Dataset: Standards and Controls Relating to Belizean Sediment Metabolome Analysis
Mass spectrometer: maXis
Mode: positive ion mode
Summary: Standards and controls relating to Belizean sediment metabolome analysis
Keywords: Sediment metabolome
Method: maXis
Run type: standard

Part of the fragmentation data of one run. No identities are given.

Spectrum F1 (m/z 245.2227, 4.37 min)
m/z          abundance
184.170      9999
245.222      2937
185.173      763
127.112      414
220.022      254
181.077      245
122.977      235
144.962      207
186.177      207
193.903      207
243.245      207

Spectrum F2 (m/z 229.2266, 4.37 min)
m/z          abundance
229.229      9999
184.170      9647
185.176      1881
114.925      730
127.113      619
206.869      619
145.930      597
198.913      509
95.085       487
108.041      442
186.982      398
140.983      376
99.062       332
128.120      310

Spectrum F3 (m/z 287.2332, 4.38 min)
m/z          abundance
184.170      9999
287.233      1883
185.173      1232
127.111      286

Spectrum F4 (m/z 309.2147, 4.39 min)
m/z          abundance
309.215      9999
251.209      2644
184.170      1843
206.152      1576
126.051      1058
207.153      409
185.171      365
252.205      207
289.058      180
127.049      174
127.108      164
265.229      158
268.895      158
274.091      153
180.100      147
261.084      120
290.082      115
185.918      109

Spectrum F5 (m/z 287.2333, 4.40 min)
m/z          abundance
184.170      9999
287.233      1991
185.173      1282
127.112      312

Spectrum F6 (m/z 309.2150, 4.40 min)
m/z          abundance
309.215      9999
251.209      1852
184.168      1571
206.150      1268
126.053      944
252.218      510
185.173      364
265.228      168
307.213      164
207.154      135
307.702      135
127.053      128
252.135      128
184.095      113
267.229      102
147.126      95
179.093      95
127.109      91

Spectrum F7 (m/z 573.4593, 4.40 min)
m/z          abundance
184.169      9999
287.233      7138
573.460      2365
185.173      1160
288.237      912

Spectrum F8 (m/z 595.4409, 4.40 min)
m/z          abundance
309.215      9999
595.442      5488
184.170      1867
251.211      1678
206.151      1449
310.218      1434
449.822      655
126.052      619
449.314      495
252.213      411
592.434      371
185.170      364
306.709      310
306.206      306
428.248      295
343.189      277
592.939      233
450.319      222

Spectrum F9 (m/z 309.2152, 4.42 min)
m/z          abundance
309.215      9999
251.210      1881
126.052      1625
184.171      1540
206.151      1216
185.172      398
252.218      348
127.110      321
207.154      226
265.225      226
291.256      222
127.057      138
306.705      107
253.185      99
269.155      99
203.137      80
283.224      80
303.194      76

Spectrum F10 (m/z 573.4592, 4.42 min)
m/z          abundance
184.170      9999
287.234      7123
573.459      2091
185.173      1345
288.237      1293
127.110      213

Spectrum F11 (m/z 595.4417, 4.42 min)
m/z          abundance
309.214      9999
595.438      4943
184.169      2517
251.209      2370
310.216      1914
206.152      1722
126.053      597
449.814      546
306.206      478
306.703      394
592.936      372
252.214      281
343.191      248
428.240      225
592.437      225
343.099      220
207.157      208

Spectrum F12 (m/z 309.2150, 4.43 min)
m/z          abundance
309.214      9999
251.208      2186
206.152      1671
126.054      1396
184.169      1388
185.175      524
265.231      341
252.211      316
254.002      283
207.172      274
224.167      274
127.105      241
291.255      241
232.058      208
237.034      208
272.951      208
284.013      199
296.097      199

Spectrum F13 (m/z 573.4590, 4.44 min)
m/z          abundance
184.169      9999
287.234      6332
573.459      3308
288.237      908
185.169      756
558.131      699
309.214      624
382.200      605
380.159      548
376.869      529
422.811      529
198.129      473
127.113      454
438.906      454
475.930      435
421.113      397
308.765      378
498.891      359

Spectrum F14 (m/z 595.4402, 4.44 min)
m/z          abundance
309.214      9999
595.447      3613
206.157      1606
593.265      1387
592.418      1313
511.132      1241
184.174      1167
378.830      1058
420.121      1022
513.656      1022
298.176      949
251.214      912
433.846      912
361.920      876
447.045      876
492.915      876
449.829      803
398.229      767

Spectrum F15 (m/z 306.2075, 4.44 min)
m/z          abundance
306.210      9999
184.170      7177
251.212      5458
206.143      3557
246.002      1841
223.932      1656
126.055      1595
206.013      1595
86.096       1350
158.924      1288
251.184      1227
236.117      1166
282.039      1166
258.146      1104
263.113      981
287.189      981
215.019      920
221.101      920

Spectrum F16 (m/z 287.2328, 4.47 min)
m/z          abundance
184.169      9999
287.233      1958
185.173      1008
127.111      352

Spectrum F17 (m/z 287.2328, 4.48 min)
m/z          abundance
184.169      9999
287.233      1576
185.173      1119
127.111      223

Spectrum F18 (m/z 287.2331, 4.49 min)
m/z          abundance
184.169      9999
185.172      1175
287.233      1164
127.112      486

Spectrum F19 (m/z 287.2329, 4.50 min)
m/z          abundance
184.170      9999
287.233      2008
185.171      1316
127.112      428

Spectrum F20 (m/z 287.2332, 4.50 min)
m/z          abundance
184.170      9999
287.233      1986
185.172      1134
127.113      227

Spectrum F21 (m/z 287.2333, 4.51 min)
m/z          abundance
184.170      9999
287.235      2142
185.172      1328
127.110      299

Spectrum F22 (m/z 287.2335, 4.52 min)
m/z          abundance
184.169      9999
287.233      1980
185.173      1466
127.111      277

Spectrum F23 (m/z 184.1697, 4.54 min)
m/z          abundance
184.169      9999
159.966      1806
163.111      1806
126.969      753
87.952       723
143.093      693
161.097      663
145.102      602
175.976      602
141.956      542
75.019       512
143.956      512
113.962      482
147.077      452
97.966       392

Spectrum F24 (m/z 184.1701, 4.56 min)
m/z          abundance
184.167      9999
141.958      2438
161.105      2297
159.971      1837
145.108      1731
163.116      1731
168.128      1166
157.982      1060
114.950      1025
144.991      778
127.088      742
162.010      742
174.151      636

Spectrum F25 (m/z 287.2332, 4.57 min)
m/z          abundance
184.170      9999
287.233      2091
185.173      1086
127.112      350
129.116      269
249.107      228

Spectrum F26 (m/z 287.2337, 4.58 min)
m/z          abundance
184.169      9999
287.237      1661
185.174      1115
139.072      281
127.106      258
282.973      250
247.152      228
229.076      212
84.049       205

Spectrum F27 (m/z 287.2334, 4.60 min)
m/z          abundance
184.170      9999
287.236      1402
185.173      1367
127.115      503
251.123      444
113.061      431
186.169      431
283.083      324
280.933      300
183.143      288
156.137      252
252.223      240
95.047       204

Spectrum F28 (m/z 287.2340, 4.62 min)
m/z          abundance
184.170      9999
287.232      1301
185.166      1233
256.002      507
211.064      439
201.189      422
181.068      372
266.914      321
240.887      287
267.974      287
268.095      287
276.139      287

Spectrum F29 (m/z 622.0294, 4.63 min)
m/z          abundance
622.032      9999
226.972      1529
393.981      1311
415.960      874
247.934      847
434.955      683
225.932      655
289.952      655
129.048      629
166.945      629
605.026      601
230.936      574
281.000      574
292.925      547
326.851      547
558.022      547
469.921      519
479.003      519

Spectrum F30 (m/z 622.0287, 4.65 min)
m/z          abundance
622.030      9999
245.935      1872
244.911      1389
268.923      1389
331.949      1238
540.006      1148
329.966      967
351.981      815
438.699      725
483.896      725
149.948      695
310.931      695
453.843      695
287.955      665
289.941      665
373.960      634
414.970      634
508.942      634

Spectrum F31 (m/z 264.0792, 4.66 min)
m/z          abundance
264.081      9999
199.087      2175
183.090      1390
169.067      695
251.279      695
135.113      650
168.073      628
138.900      561
206.975      538
156.997      516
113.036      471
234.062      359
184.095      314

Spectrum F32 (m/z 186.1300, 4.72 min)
m/z          abundance
163.115      9999
186.127      8529
81.066       1617
82.978       1422
127.093      1372
167.109      1274
135.046      1127
163.938      1078
123.119      980
155.974      980
145.108      882
142.121      833
118.940      784
125.987      784
146.041      539

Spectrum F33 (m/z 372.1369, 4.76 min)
m/z          abundance
372.137      9999
354.127      3361
255.052      1540
254.048      1474
354.090      911
255.016      737
327.076      694
317.064      629
355.127      564
228.158      499
350.913      499
359.246      499
187.066      477
330.953      456
316.924      434
207.059      412
245.034      412
315.182      412

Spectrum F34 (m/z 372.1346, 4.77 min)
m/z          abundance
372.140      9999
354.127      3742
129.047      612
187.063      612
261.046      544
356.123      544
316.910      521
178.052      476
245.055      476
254.056      476
255.055      476
353.000      408
355.223      408
250.801      385
256.961      385
264.967      340
245.042      317
311.981      317

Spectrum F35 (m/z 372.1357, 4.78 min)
m/z          abundance
372.136      9999
354.122      1835
256.065      730
236.992      690
355.121      651
238.819      552
80.948       493
337.222      473
346.985      473
167.040      454
181.084      395
354.072      395
254.043      375
255.059      375
290.181      355
311.959      355
352.889      355
246.027      256

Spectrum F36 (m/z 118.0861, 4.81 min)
m/z          abundance
118.086      9999
118.013      1521
118.120      479

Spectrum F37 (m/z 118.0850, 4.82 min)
m/z          abundance
118.086      9999
89.076       368

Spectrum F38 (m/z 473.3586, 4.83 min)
m/z          abundance
473.353      9999
370.290      5312
371.297      3203
212.165      2851
455.352      2422
335.276      1953
284.949      1914
352.284      1875
252.195      1523
270.215      1289
290.873      1211
211.127      1094
439.447      1016
378.831      898
402.794      898
80.946       859
436.231      859
287.115      820

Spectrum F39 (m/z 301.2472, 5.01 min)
m/z          abundance
198.183      9999
301.245      2303
199.195      1193
242.006      840
141.127      786
199.155      786
183.057      732
267.133      704
204.041      651
276.938      623
215.996      596
100.991      569
225.025      569
196.953      542
136.095      461
136.949      461
156.876      461
202.128      434

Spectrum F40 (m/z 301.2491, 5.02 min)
m/z          abundance
198.185      9999
301.249      2612
199.188      1899
141.120      1068
299.217      950
297.023      861
297.958      831
277.196      682
206.820      653
218.084      564
284.723      564
182.998      534
247.076      534
277.952      534
140.073      504
189.039      504
194.941      475
284.121      475

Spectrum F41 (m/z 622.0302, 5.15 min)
m/z          abundance
622.024      9999
540.008      1067
329.957      806
541.351      784
267.927      719
620.501      697
167.037      632
477.974      632
269.948      610
536.573      610
200.055      588
289.936      588
475.985      588
170.968      566
395.961      523
194.088      501
216.916      501
248.936      501

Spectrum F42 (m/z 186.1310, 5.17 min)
m/z          abundance
163.113      9999
164.116      2851
186.128      2477
127.093      1963
177.006      1915
145.098      1822
85.066       1355
102.971      1355
167.998      1355
84.044       1308
181.118      1215
122.028      1168
182.128      1028
181.949      981
122.072      795
167.136      748
136.952      654
145.117      561

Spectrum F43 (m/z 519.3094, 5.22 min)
m/z          abundance
318.279      9999
421.344      4736
519.312      3574
319.281      3379
416.248      3352
498.494      2522
439.350      2492
212.166      1551
336.299      1136
440.374      1108
370.875      969
507.497      831
422.338      776
176.154      720
384.015      720
407.250      720
352.291      693
223.078      665

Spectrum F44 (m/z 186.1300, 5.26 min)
m/z          abundance
163.116      9999
186.130      5869
127.092      3127
181.126      2741
84.960       1699
145.099      1506
107.062      1235
128.955      1120
163.940      965
164.117      888
181.948      850
99.063       695
123.121      656
150.948      656
145.951      425

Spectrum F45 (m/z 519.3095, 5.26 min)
m/z          abundance
318.279      9999
421.344      4060
519.308      2807
319.284      2228
439.354      1391
416.253      1322
212.161      1021
511.805      859
253.207      788
467.893      788
334.270      696
366.128      696
168.978      557
370.014      557
335.279      534
418.989      534
422.347      534
446.066      534

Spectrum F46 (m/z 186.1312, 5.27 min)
m/z          abundance
163.116      9999
145.102      3557
186.130      2768
181.132      1195
107.048      991
126.087      845
74.929       816
167.039      729
180.022      612
130.956      525
167.141      496
177.007      467
75.026       437

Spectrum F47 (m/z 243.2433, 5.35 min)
m/z          abundance
243.243      9999
212.202      5263
99.092       3164
215.214      2013
100.074      1504
184.163      1106
216.214      1106
126.050      641
117.103      575
208.170      509
213.205      376
176.027      354

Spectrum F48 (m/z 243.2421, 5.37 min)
m/z          abundance
243.244      9999
212.201      5185
99.092       1398
213.204      624
226.215      582
100.076      494
215.208      442
184.167      317
227.224      203
197.116      140
118.104      135
86.058       130
198.178      114
185.164      104
225.197      104

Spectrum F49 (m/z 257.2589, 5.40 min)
m/z          abundance
257.259      9999
212.201      4157
213.201      795
155.146      178
223.170      154
137.095      122
168.172      105
247.102      105
86.099       101
156.144      97
193.990      97
138.134      89
203.074      89
233.024      89
125.096      85
215.030      85
223.071      85

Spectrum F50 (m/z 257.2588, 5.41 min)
m/z          abundance
257.259      9999
212.201      4091
213.205      704
155.144      275

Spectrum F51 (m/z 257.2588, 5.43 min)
m/z          abundance
257.259      9999
212.201      4643
213.204      677
155.143      201

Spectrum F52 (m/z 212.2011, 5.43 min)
m/z          abundance
212.199      9999
84.959       1063
155.142      945
99.990       866
111.078      787
175.074      787
162.007      669

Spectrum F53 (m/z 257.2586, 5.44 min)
m/z          abundance
257.259      9999
212.201      4338
213.204      488
155.140      186

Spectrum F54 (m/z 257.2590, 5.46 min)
m/z          abundance
257.260      9999
212.201      6547
213.203      1307
155.144      228
185.980      148
95.094       131

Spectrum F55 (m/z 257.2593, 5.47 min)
m/z          abundance
257.260      9999
212.200      5580
213.206      853
155.145      497
97.026       262
243.296      155
173.016      151
183.025      151
201.008      115

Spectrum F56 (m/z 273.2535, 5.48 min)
m/z          abundance
212.201      9999
273.255      5600
213.204      2170
155.140      1012
128.983      469
226.020      469
171.098      440
168.000      308
205.075      293
270.015      264
128.949      220

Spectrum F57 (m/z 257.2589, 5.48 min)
m/z          abundance
257.260      9999
212.201      5053
213.205      1431
155.145      450
156.146      270
213.236      196
240.119      188
212.145      147
212.170      147
234.942      139
188.983      123
212.255      106

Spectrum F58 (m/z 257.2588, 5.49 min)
m/z          abundance
257.258      9999
212.203      8197
213.205      807
163.037      386
155.123      327
155.143      327
156.140      316
170.995      269
137.132      257
157.969      246
214.207      234
212.780      222
80.949       211
150.999      211
196.995      175

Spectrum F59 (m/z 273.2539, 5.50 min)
m/z          abundance
212.200      9999
273.255      7631
213.206      1346
155.141      345

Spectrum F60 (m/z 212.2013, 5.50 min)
m/z          abundance
212.202      9999
107.088      1065
155.145      787
177.156      555
147.941      255

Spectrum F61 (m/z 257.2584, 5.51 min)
m/z          abundance
212.201      9999
257.259      9750
213.203      833
155.141      663
205.073      432
212.955      370
193.998      355
86.096       309
184.175      247
244.892      231

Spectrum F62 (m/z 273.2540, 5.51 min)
m/z          abundance
212.201      9999
273.254      8471
213.205      1416
155.143      632
255.163      235

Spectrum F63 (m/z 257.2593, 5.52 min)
m/z          abundance
257.262      9999
212.202      6728
213.200      1354
155.143      902
188.024      658
218.009      526
242.942      526
222.003      507
229.033      507
145.005      489
212.054      451
239.994      451
161.038      413
235.008      376
132.885      338
150.991      282

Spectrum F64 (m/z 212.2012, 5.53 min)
m/z          abundance
212.201      9999
155.143      1213
125.993      277
149.029      217
137.130      180
195.141      150
143.993      135
167.018      135

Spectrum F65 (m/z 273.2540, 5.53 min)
m/z          abundance
212.203      9999
273.252      7172
213.203      679
195.120      495
214.215      438
205.043      410
139.064      396
250.938      297
257.153      283
263.094      269
192.044      255
156.143      226

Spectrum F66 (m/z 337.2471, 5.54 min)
m/z          abundance
337.246      9999
279.241      3884
212.201      1822
234.183      869
126.051      861
280.246      714
235.183      222
212.166      155
156.156      146
210.028      142
127.058      124
155.147      120
294.083      120
137.128      102
197.935      102
331.230      102
334.237      102
178.112      98

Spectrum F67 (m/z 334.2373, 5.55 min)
m/z          abundance
212.201      9999
334.236      7626
279.242      7455
126.052      2575
234.180      1758
213.206      1177
280.244      682
298.184      614
155.137      478
327.233      461
239.024      444
303.207      444
318.191      427
274.141      410
149.058      358
291.700      358
302.905      358
270.177      341

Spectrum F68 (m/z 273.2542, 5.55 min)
m/z          abundance
212.204      9999
273.254      8974
155.144      1666
195.115      1250
213.201      1153
255.006      1122
186.117      994
214.211      929
185.106      897
212.169      897
88.079       833
250.072      705
148.992      609
240.968      609
226.967      577
204.113      449

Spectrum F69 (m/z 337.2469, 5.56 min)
m/z          abundance
337.247      9999
279.241      3049
212.202      2131
234.182      1195
126.053      1106
280.244      327
235.190      298
213.201      285
155.141      221
293.263      191
127.053      162
316.095      145
177.120      128
335.240      98
156.134      94
246.142      94
270.156      94
267.178      89

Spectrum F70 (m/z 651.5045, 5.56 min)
m/z          abundance
337.248      9999
651.505      6782
212.203      2563
234.183      2534
491.367      1714
279.240      1343
338.246      1261
126.053      860
648.495      767
213.205      744
280.241      633
371.221      581
648.991      476
649.511      319
491.870      279
372.238      256
252.190      232

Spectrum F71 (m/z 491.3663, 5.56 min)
m/z          abundance
491.365      9999
212.195      3620
334.235      2739
353.212      1632
371.218      1632
279.239      1088
391.199      900
337.246      882
327.225      844
353.181      713
334.737      676
264.133      638
390.190      619
456.282      582
233.052      563
305.235      563
338.235      544
457.309      544

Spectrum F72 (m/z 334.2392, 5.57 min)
m/z          abundance
334.237      9999
212.200      9447
279.243      8095
234.184      4116
126.050      1741
149.059      1437
327.227      912
81.104       884
186.041      856
264.161      773
186.114      746
172.026      690
213.189      690
264.128      690
153.000      663
250.133      663
155.156      608
183.086      580

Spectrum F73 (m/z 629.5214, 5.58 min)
m/z          abundance
212.201      9999
315.263      7489
629.513      2385
213.205      1249
337.241      870
338.249      591
316.263      524
155.143      457
567.672      457
377.787      334
80.943       290
507.957      267
350.997      256
267.120      245
195.118      223
373.235      223
411.192      223
472.203      212

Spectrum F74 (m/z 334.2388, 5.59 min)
m/z          abundance
212.200      9999
279.243      9555
334.238      7070
234.181      2549
249.165      2292
212.223      2229
149.056      2102
235.903      1975
268.171      1975
309.221      1910
95.085       1847
126.054      1656
125.986      1592
327.233      1592
268.899      1528
325.207      1528
308.897      1274
235.965      1210
